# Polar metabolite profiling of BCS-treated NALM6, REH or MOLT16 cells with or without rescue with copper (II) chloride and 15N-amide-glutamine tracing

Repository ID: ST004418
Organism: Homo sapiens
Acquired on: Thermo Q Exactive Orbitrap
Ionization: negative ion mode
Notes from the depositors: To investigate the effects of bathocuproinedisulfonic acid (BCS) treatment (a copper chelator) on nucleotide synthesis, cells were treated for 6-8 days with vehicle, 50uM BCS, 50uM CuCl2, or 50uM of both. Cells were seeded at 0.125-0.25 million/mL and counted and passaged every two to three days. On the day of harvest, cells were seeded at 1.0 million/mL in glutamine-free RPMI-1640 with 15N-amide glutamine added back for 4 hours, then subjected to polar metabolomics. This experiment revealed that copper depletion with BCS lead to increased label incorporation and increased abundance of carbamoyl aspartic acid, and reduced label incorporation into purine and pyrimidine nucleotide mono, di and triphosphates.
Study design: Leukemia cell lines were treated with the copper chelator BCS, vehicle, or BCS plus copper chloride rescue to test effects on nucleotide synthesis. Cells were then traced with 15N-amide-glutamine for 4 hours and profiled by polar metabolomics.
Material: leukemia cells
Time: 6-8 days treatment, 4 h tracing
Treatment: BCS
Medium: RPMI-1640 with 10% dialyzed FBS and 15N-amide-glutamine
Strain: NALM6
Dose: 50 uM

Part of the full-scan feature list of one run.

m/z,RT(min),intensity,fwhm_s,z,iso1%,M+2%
153.032,9.96,1.7e5,6,-,-,-
341.045,9.96,1.7e5,9,-,-,-
378.046,9.96,1.6e5,9,-,-,-
142.052,9.96,1.5e5,10,-,-,-
309.061,9.96,1.5e5,10,-,-,-
318.047,9.96,1.5e5,7,-,-,-
258.985,9.96,1.5e5,6,-,-,-
142.016,9.96,1.4e5,6,-,-,-
286.920,9.96,1.3e5,7,-,-,-
304.079,9.96,1.3e5,4,-,-,-
172.063,9.96,1.2e5,9,-,-,-
319.031,9.98,7.7e5,15,1,16,-
175.086,9.98,4.3e5,10,-,-,-
259.057,9.98,3.5e5,14,-,-,-
557.030,9.98,3.1e5,8,-,-,-
199.026,9.98,3.0e5,23,-,-,-
495.081,9.98,2.6e5,16,-,-,-
229.013,9.98,2.3e5,12,-,-,-
193.063,9.98,1.9e5,12,-,-,-
370.024,9.98,1.8e5,10,-,-,-
463.098,9.98,1.8e5,9,-,-,-
647.081,9.98,1.8e5,10,-,-,-
493.063,9.98,1.7e5,9,-,-,-
402.987,9.98,1.7e5,12,-,-,-
492.078,9.98,1.5e5,13,-,-,-
349.019,9.98,1.5e5,7,-,-,-
151.053,9.98,1.3e5,13,-,-,-
448.997,9.98,1.2e5,10,-,-,-
371.020,10.00,4.0e5,13,1,19,-
275.041,10.01,1.2e6,22,1,12,-
291.084,10.01,8.4e5,12,-,-,-
213.003,10.01,3.4e5,38,-,-,-
457.057,10.01,2.6e5,19,-,-,-
386.980,10.01,2.0e5,9,-,-,-
232.047,10.01,1.9e5,13,-,-,-
129.057,10.01,1.8e5,20,-,-,-
108.005,10.01,1.8e5,26,-,-,-
86.025,10.01,1.6e5,12,-,-,-
155.036,10.01,1.4e5,13,-,-,-
538.084,10.01,1.2e5,18,-,-,-
385.016,10.02,5.4e5,12,-,-,-
71.014,10.03,8.8e5,10,-,-,-
72.993,10.03,5.2e5,13,-,-,-
112.990,10.03,5.2e5,9,-,-,-
189.053,10.03,4.6e5,26,-,-,-
289.021,10.03,3.3e5,15,-,-,-
100.987,10.03,1.8e5,13,-,-,-
341.026,10.03,1.5e5,13,-,-,-
487.100,10.03,1.5e5,15,-,-,-
234.026,10.03,1.3e5,12,-,-,-
353.054,10.03,1.2e5,18,-,-,-
351.039,10.03,1.2e5,22,-,-,-
165.061,10.05,6.7e5,22,-,-,-
274.057,10.05,5.7e5,22,-,-,-
365.084,10.05,2.0e5,9,-,-,-
248.078,10.05,1.9e5,12,-,-,-
191.090,10.05,1.5e5,7,-,-,-
511.077,10.05,1.4e5,10,-,-,-
292.087,10.05,1.2e5,12,-,-,-
177.042,10.05,1.1e5,7,-,-,-
413.067,10.07,3.2e5,23,1,35,-
486.056,10.07,2.2e5,9,-,-,-
339.049,10.08,3.9e5,10,1,16,-
387.068,10.08,2.7e5,16,-,-,-
313.045,10.08,2.7e5,10,-,-,-
364.070,10.08,2.2e5,19,1,35,-
458.041,10.08,1.8e5,10,-,-,-
141.021,10.08,1.8e5,9,-,-,-
119.000,10.08,1.5e5,19,-,-,-
154.052,10.08,1.5e5,22,-,-,-
139.005,10.08,1.3e5,6,-,-,-
157.015,10.08,1.2e5,7,-,-,-
83.014,10.10,1.4e6,7,-,-,-
382.048,10.10,4.1e5,20,-,-,-
315.045,10.10,2.6e5,11,1,25,-
529.086,10.10,1.9e5,17,-,-,-
257.020,10.10,1.5e5,7,-,-,-
166.062,10.10,1.2e5,13,-,-,-
447.992,10.10,1.2e5,15,-,-,-
353.074,10.10,1.1e5,9,-,-,-
249.062,10.13,3.3e5,12,-,-,-
481.040,10.13,2.5e5,11,-,-,-
175.088,10.13,2.3e5,15,-,-,-
318.095,10.13,2.0e5,5,-,-,-
229.036,10.13,1.9e5,12,-,-,-
93.035,10.13,1.6e5,20,-,-,-
323.016,10.13,1.4e5,12,-,-,-
382.080,10.15,4.4e5,14,-,-,-
218.031,10.15,1.2e6,57,-,-,-
296.044,10.15,4.5e5,12,-,-,-
346.056,10.15,4.1e5,13,-,-,-
147.078,10.15,3.1e5,7,-,-,-
267.073,10.15,2.7e5,13,-,-,-
136.042,10.15,2.0e5,20,-,-,-
185.988,10.15,1.6e5,9,-,-,-
213.079,10.15,1.5e5,26,-,-,-
294.050,10.15,1.2e5,7,-,-,-
323.029,10.15,1.2e5,10,-,-,-
381.084,10.15,1.1e5,13,-,-,-
302.534,10.17,3.1e5,9,-,-,-
303.033,10.17,2.3e5,9,2,20,-
606.076,10.18,1.1e6,13,-,-,-
128.001,10.18,6.2e5,48,-,-,-
147.025,10.18,6.2e5,7,-,-,-
115.078,10.18,2.1e5,10,-,-,-
609.075,10.18,1.4e5,10,-,-,-
227.203,10.18,1.4e5,4,-,-,-
371.047,10.18,1.2e5,13,-,-,-
640.031,10.18,1.2e5,9,-,-,-
339.058,10.19,5.4e5,19,-,-,-
152.990,10.20,8.9e5,98,-,-,-
365.054,10.20,4.7e5,20,1,27,-
190.952,10.20,4.2e5,15,-,-,-
524.079,10.20,2.9e5,9,-,-,-
614.139,10.20,2.8e5,11,-,-,-
217.036,10.20,2.7e5,20,-,-,-
219.176,10.20,2.4e5,35,-,-,-
477.070,10.20,1.7e5,3,-,-,-
344.032,10.20,1.6e5,7,-,-,-
126.021,10.20,1.5e5,6,-,-,-
403.027,10.20,1.3e5,15,-,-,-
257.982,10.22,2.0e6,3,1,14,19
397.964,10.22,3.1e5,4,-,-,-
276.988,10.22,2.6e5,4,-,-,-
586.993,10.22,2.3e5,16,-,-,-
229.987,10.22,1.9e5,6,-,-,-
260.993,10.22,1.8e5,6,-,-,-
351.058,10.22,1.3e5,4,-,-,-
607.073,10.22,1.1e6,12,1,29,-
258.039,10.22,4.9e5,11,-,-,-
613.141,10.22,3.9e5,11,-,-,-
396.971,10.22,3.6e5,6,-,-,-
209.041,10.22,3.4e5,7,-,-,-
381.543,10.22,3.4e5,6,-,-,-
147.041,10.22,2.9e5,6,-,-,-
364.057,10.22,2.2e5,8,-,-,-
137.026,10.22,1.4e5,26,-,-,-
434.094,10.22,1.2e5,9,-,-,-
488.072,10.22,1.1e5,9,-,-,-
361.018,10.25,2.0e6,11,-,-,-
379.029,10.25,1.2e6,11,1,9,11
405.029,10.25,8.0e5,22,-,-,-
168.992,10.25,5.4e5,12,-,-,-
530.101,10.25,2.7e5,17,-,-,-
359.063,10.25,2.5e5,29,-,-,-
129.032,10.25,2.3e5,26,-,-,-
421.003,10.25,1.8e5,10,-,-,-
386.055,10.25,1.5e5,7,-,-,-
655.060,10.25,1.4e5,17,-,-,-
637.048,10.25,1.3e5,17,-,-,-
439.014,10.27,2.6e5,16,-,-,-
147.025,10.27,9.6e5,9,-,-,-
191.091,10.27,8.0e5,17,-,-,-
253.051,10.27,4.9e5,9,-,-,-
146.986,10.27,4.2e5,7,-,-,-
128.983,10.27,3.2e5,6,-,-,-
299.039,10.27,2.6e5,19,-,-,-
398.058,10.27,2.6e5,11,-,-,-
216.021,10.27,2.4e5,9,-,-,-
86.025,10.27,2.1e5,6,-,-,-
173.027,10.27,2.1e5,15,-,-,-
584.125,10.27,2.0e5,12,-,-,-
427.029,10.27,2.0e5,10,-,-,-
401.030,10.27,1.9e5,15,-,-,-
186.954,10.27,1.8e5,15,-,-,-
487.021,10.27,1.7e5,23,-,-,-
401.036,10.27,1.6e5,4,-,-,-
615.136,10.27,1.6e5,9,-,-,-
232.946,10.27,1.5e5,13,-,-,-
487.096,10.27,1.3e5,3,-,-,-
381.014,10.27,1.1e5,4,-,-,-
362.022,10.29,1.6e5,13,1,35,-
301.018,10.29,1.6e5,15,-,-,-
443.014,10.30,1.5e6,17,1,17,-
429.059,10.30,1.5e6,16,-,-,-
73.030,10.30,9.8e5,22,-,-,-
129.016,10.30,9.4e5,10,-,-,-
147.036,10.30,9.1e5,10,-,-,-
143.000,10.30,8.6e5,25,-,-,-
279.940,10.30,8.4e5,13,-,-,-
147.078,10.30,7.4e5,17,-,-,-
129.060,10.30,5.9e5,17,-,-,-
112.990,10.30,4.8e5,6,-,-,-
86.001,10.30,4.7e5,19,-,-,-
87.006,10.30,4.6e5,7,-,-,-
461.025,10.30,4.1e5,20,-,-,-
87.030,10.30,3.0e5,17,-,-,-
653.052,10.30,2.6e5,11,-,-,-
457.025,10.30,2.1e5,16,-,-,-
346.047,10.30,1.5e5,4,-,-,-
226.019,10.30,1.3e5,9,-,-,-
290.991,10.30,1.3e5,9,-,-,-
401.270,10.30,1.1e5,10,-,-,-
231.052,10.30,1.1e5,4,-,-,-
263.078,10.30,1.1e5,7,-,-,-
425.004,10.32,1.6e6,18,1,19,-
583.061,10.32,2.6e5,13,1,15,-
441.051,10.32,1.8e6,17,1,17,-
131.000,10.32,1.7e6,22,-,-,-
88.012,10.32,1.7e6,17,-,-,-
423.040,10.32,1.7e6,19,-,-,-
599.021,10.32,7.2e5,15,-,-,-
635.042,10.32,6.5e5,12,1,17,-
361.039,10.32,6.5e5,17,-,-,-
502.981,10.32,6.2e5,16,1,21,-
520.992,10.32,6.2e5,16,-,-,-
539.003,10.32,3.4e5,13,1,31,-
319.049,10.32,2.0e5,9,-,-,-
407.063,10.32,1.6e5,4,-,-,-
375.069,10.32,1.6e5,10,-,-,-
558.078,10.32,1.5e5,9,-,-,-
600.075,10.32,1.5e5,7,-,-,-
409.263,10.32,1.4e5,12,-,-,-
313.004,10.32,1.3e5,6,-,-,-
303.055,10.32,1.2e5,6,-,-,-
343.029,10.34,6.1e5,18,-,-,-
619.082,10.34,3.2e5,15,-,-,-
341.073,10.35,1.2e6,20,1,21,-
208.047,10.35,7.7e5,22,-,-,-
617.031,10.35,7.4e5,14,1,30,23
281.028,10.35,5.9e5,22,-,-,-
155.000,10.35,5.1e5,23,-,-,-
755.076,10.35,4.6e5,10,-,-,-
102.028,10.35,4.3e5,25,-,-,-
512.090,10.35,3.5e5,16,-,-,-
96.978,10.35,3.0e5,191,-,-,-
167.046,10.35,2.8e5,17,-,-,-
115.042,10.35,2.8e5,516,-,-,-
317.050,10.35,2.0e5,17,-,-,-
138.987,10.35,2.0e5,9,-,-,-
430.062,10.35,1.8e5,19,-,-,-
355.053,10.35,1.7e5,23,-,-,-
376.022,10.35,1.2e5,4,-,-,-
341.975,10.35,1.1e5,7,-,-,-
419.294,10.35,1.1e5,12,-,-,-
251.018,10.36,3.1e5,16,-,-,-
263.018,10.36,2.3e5,12,-,-,-
404.066,10.36,2.2e5,12,-,-,-
152.982,10.37,1.0e6,31,-,-,-
217.017,10.37,9.7e5,22,-,-,-
557.078,10.37,6.7e5,9,-,-,-
190.950,10.37,6.6e5,16,-,-,-
601.071,10.37,5.7e5,13,1,19,-
86.033,10.37,5.0e5,19,-,-,-
377.034,10.37,3.1e5,6,-,-,-
428.950,10.37,3.1e5,23,-,-,-
89.013,10.37,2.8e5,26,-,-,-
560.076,10.37,2.5e5,9,1,47,-
216.021,10.37,2.5e5,7,-,-,-
208.950,10.37,2.4e5,9,-,-,-
294.994,10.37,2.4e5,12,-,-,-
100.988,10.37,2.0e5,9,-,-,-
521.994,10.37,1.6e5,15,-,-,-
558.097,10.37,1.6e5,9,-,-,-
425.016,10.37,1.6e5,10,-,-,-
538.085,10.37,1.5e5,9,-,-,-
423.055,10.37,1.5e5,18,-,-,-
405.017,10.37,1.4e5,7,-,-,-
605.003,10.37,1.4e5,4,-,-,-
367.071,10.37,1.4e5,13,-,-,-
381.079,10.37,1.2e5,13,-,-,-
504.036,10.37,1.2e5,4,-,-,-
425.070,10.37,1.1e5,18,-,-,-
541.062,10.39,1.0e6,12,1,26,-
191.012,10.39,1.1e6,9,-,-,-
147.038,10.39,9.8e5,10,-,-,-
539.068,10.39,8.3e5,9,1,23,-
191.028,10.39,7.6e5,22,-,-,-
100.012,10.39,6.6e5,19,-,-,-
128.982,10.39,5.3e5,16,-,-,-
348.037,10.39,3.5e5,9,-,-,-
86.987,10.39,2.8e5,22,-,-,-
505.032,10.39,2.4e5,20,-,-,-
465.089,10.39,2.0e5,24,-,-,-
292.068,10.39,1.7e5,4,-,-,-
579.963,10.39,1.4e5,3,-,-,-
581.054,10.39,1.3e5,6,-,-,-
406.993,10.39,1.3e5,10,-,-,-
295.067,10.39,1.2e5,7,-,-,-
559.072,10.41,1.1e6,9,-,-,-
112.990,10.42,3.9e5,6,-,-,-
351.094,10.42,2.8e5,39,-,-,-
504.010,10.42,2.8e5,10,-,-,-
396.972,10.42,2.3e5,10,-,-,-
368.009,10.42,2.2e5,8,-,-,-
408.058,10.42,1.9e5,4,-,-,-
600.024,10.42,1.7e5,16,-,-,-
307.012,10.42,1.5e5,4,-,-,-
229.987,10.42,1.2e5,4,-,-,-
633.026,10.44,2.5e5,9,-,-,-
129.026,10.44,8.3e5,16,-,-,-
366.068,10.44,7.5e5,26,-,-,-
209.021,10.44,6.6e5,29,-,-,-
174.014,10.44,6.3e5,13,-,-,-
183.972,10.44,5.4e5,26,-,-,-
555.063,10.44,4.6e5,11,-,-,-
140.013,10.44,4.0e5,16,-,-,-
110.026,10.44,3.8e5,81,-,-,-
439.035,10.44,3.1e5,12,-,-,-
348.045,10.44,2.6e5,6,-,-,-
615.015,10.44,2.2e5,9,1,27,-
397.043,10.44,2.1e5,13,-,-,-
289.068,10.44,1.8e5,8,-,-,-
459.009,10.44,1.6e5,4,-,-,-
424.055,10.44,1.5e5,40,-,-,-
380.051,10.44,1.4e5,7,-,-,-
269.068,10.44,1.4e5,12,-,-,-
392.053,10.44,1.2e5,4,-,-,-
407.098,10.44,1.2e5,24,-,-,-
88.012,10.47,9.8e5,7,-,-,-
233.012,10.47,4.4e5,15,-,-,-
146.984,10.47,4.1e5,6,-,-,-
141.021,10.47,2.8e5,12,-,-,-
116.985,10.47,2.1e5,48,-,-,-
439.050,10.47,2.0e5,10,-,-,-
518.976,10.47,2.0e5,13,-,-,-
362.043,10.47,1.8e5,24,-,-,-
251.041,10.47,1.3e5,12,-,-,-
436.997,10.47,1.3e5,7,-,-,-
557.057,10.49,6.9e5,9,1,29,-
422.989,10.49,2.2e5,12,-,-,-
421.040,10.49,1.5e5,12,-,-,-
232.015,10.49,1.2e5,12,-,-,-
440.999,10.49,8.0e5,14,1,21,-
421.025,10.49,7.6e5,13,-,-,-
189.022,10.49,4.5e5,16,-,-,-
72.993,10.49,4.4e5,13,-,-,-
119.000,10.49,4.3e5,7,-,-,-
207.025,10.49,3.5e5,7,-,-,-
188.026,10.49,1.7e5,10,-,-,-
206.937,10.49,1.6e5,10,-,-,-
579.038,10.49,1.4e5,7,-,-,-
227.203,10.49,1.3e5,10,-,-,-
230.001,10.49,1.2e5,13,-,-,-
184.026,10.52,1.1e6,15,-,-,-
227.962,10.52,8.3e5,21,-,-,-
140.037,10.52,3.9e5,16,-,-,-
166.016,10.52,3.8e5,15,-,-,-
313.058,10.52,1.8e5,15,-,-,-
520.005,10.52,1.6e5,12,-,-,-
503.017,10.52,1.4e5,10,-,-,-
454.066,10.52,1.4e5,14,-,-,-
474.976,10.52,1.4e5,9,-,-,-
536.987,10.52,1.3e5,11,-,-,-
232.047,10.53,1.5e5,21,-,-,-
522.077,10.53,1.2e5,8,-,-,-
437.020,10.54,1.9e6,11,1,14,-
229.013,10.54,8.3e5,13,-,-,-
314.055,10.54,4.6e5,12,-,-,-
459.001,10.54,3.4e5,12,1,19,-
437.034,10.54,3.2e5,10,1,22,-
155.002,10.54,2.5e5,10,-,-,-
452.994,10.54,2.4e5,9,-,-,-
113.026,10.54,2.4e5,28,-,-,-
456.994,10.54,2.3e5,10,1,25,-
185.113,10.54,2.3e5,508,-,-,-
77.013,10.54,2.2e5,12,-,-,-
170.047,10.54,1.9e5,18,-,-,-
75.026,10.54,1.6e5,7,-,-,-
325.078,10.54,1.6e5,12,-,-,-
244.971,10.54,1.5e5,10,-,-,-
602.988,10.54,1.4e5,18,1,44,-
243.099,10.54,1.3e5,12,-,-,-
438.983,10.56,2.4e5,13,1,21,-
228.997,10.56,1.2e6,19,-,-,-
294.083,10.56,5.9e5,32,-,-,-
261.110,10.56,5.7e5,11,1,11,-
427.959,10.56,5.6e5,28,-,-,-
76.012,10.56,5.2e5,16,-,-,-
453.994,10.56,4.6e5,12,-,-,-
246.975,10.56,2.7e5,10,-,-,-
310.989,10.56,2.2e5,12,-,-,-
205.000,10.56,1.8e5,37,-,-,-
455.086,10.56,1.6e5,14,-,-,-
118.053,10.56,1.2e5,16,-,-,-
262.057,10.56,1.1e5,15,-,-,-
266.999,10.56,1.1e5,12,-,-,-
574.091,10.59,1.4e5,18,1,19,-
484.077,10.61,1.2e6,16,1,22,-
154.982,10.61,3.2e5,15,-,-,-
467.045,10.61,3.1e5,10,1,18,-
78.959,10.61,2.5e5,7,-,-,-
126.021,10.61,1.8e5,41,-,-,-
147.079,10.61,1.2e5,10,-,-,-
133.016,10.64,8.0e5,6,-,-,-
114.021,10.64,1.9e5,33,-,-,-
451.051,10.64,1.5e5,11,-,-,-
247.968,10.64,1.2e5,15,-,-,-
333.060,10.66,1.3e6,13,1,10,-
201.005,10.66,1.1e6,18,1,10,-
323.063,10.66,6.1e5,19,1,16,-
103.004,10.66,5.2e5,51,-,-,-
217.036,10.66,2.3e5,31,-,-,-
303.056,10.66,2.2e5,21,-,-,-
482.082,10.66,2.0e5,15,1,40,-
200.975,10.66,2.0e5,16,-,-,-
259.023,10.69,1.5e6,13,1,7,-
384.082,10.69,2.9e5,15,1,17,30
154.016,10.69,2.8e5,58,-,-,-
407.084,10.69,1.8e5,19,-,-,-
